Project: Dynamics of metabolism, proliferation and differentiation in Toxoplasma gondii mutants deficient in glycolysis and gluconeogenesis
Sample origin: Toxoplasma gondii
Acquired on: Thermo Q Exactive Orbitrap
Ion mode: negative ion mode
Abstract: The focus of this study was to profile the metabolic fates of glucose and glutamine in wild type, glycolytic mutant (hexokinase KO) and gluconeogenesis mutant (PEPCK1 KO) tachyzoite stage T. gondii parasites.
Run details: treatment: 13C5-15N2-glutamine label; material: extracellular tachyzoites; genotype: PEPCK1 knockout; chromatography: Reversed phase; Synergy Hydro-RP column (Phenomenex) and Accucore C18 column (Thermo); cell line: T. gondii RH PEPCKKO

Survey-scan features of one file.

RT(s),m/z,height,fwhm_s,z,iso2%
17,127.039,3.0e5,8,-,-
34,127.039,3.3e5,32,-,-
36,154.897,7.7e4,27,-,-
55,199.804,2.1e5,2,-,-
55,232.922,1.3e5,5,-,-
56,362.881,8.1e4,3,-,-
56,265.851,2.6e5,2,-,-
56,259.816,1.8e5,2,-,-
56,219.845,1.7e5,2,-,-
56,275.906,1.4e5,3,-,-
56,221.842,1.2e5,3,-,-
56,450.844,8.9e4,2,-,-
56,306.907,8.4e4,3,-,-
56,122.951,7.2e4,3,-,-
56,305.909,7.1e4,3,-,-
56,424.838,7.1e4,2,-,-
56,161.849,6.9e4,2,-,-
56,267.848,1.7e5,2,-,-
56,209.833,1.6e5,2,-,-
56,149.949,1.2e5,3,-,-
56,161.841,1.2e5,2,-,-
56,176.825,1.1e5,3,-,-
56,310.870,9.9e4,2,-,-
57,376.918,1.2e5,2,-,-
57,210.940,1.1e5,3,-,-
57,392.896,8.1e4,2,-,-
57,210.949,6.8e4,3,-,-
57,157.862,2.2e5,2,-,-
57,294.893,1.7e5,2,-,-
57,408.863,1.5e5,2,-,-
57,394.884,1.4e5,2,-,-
57,506.875,1.4e5,2,1,-
57,522.851,9.5e4,2,-,-
57,410.861,8.9e4,2,-,-
57,678.811,7.9e4,1,-,-
57,232.997,7.4e4,3,-,-
57,234.934,7.0e4,2,-,-
57,330.917,6.8e4,2,-,-
57,406.910,6.8e4,2,-,-
57,428.928,6.8e4,2,-,-
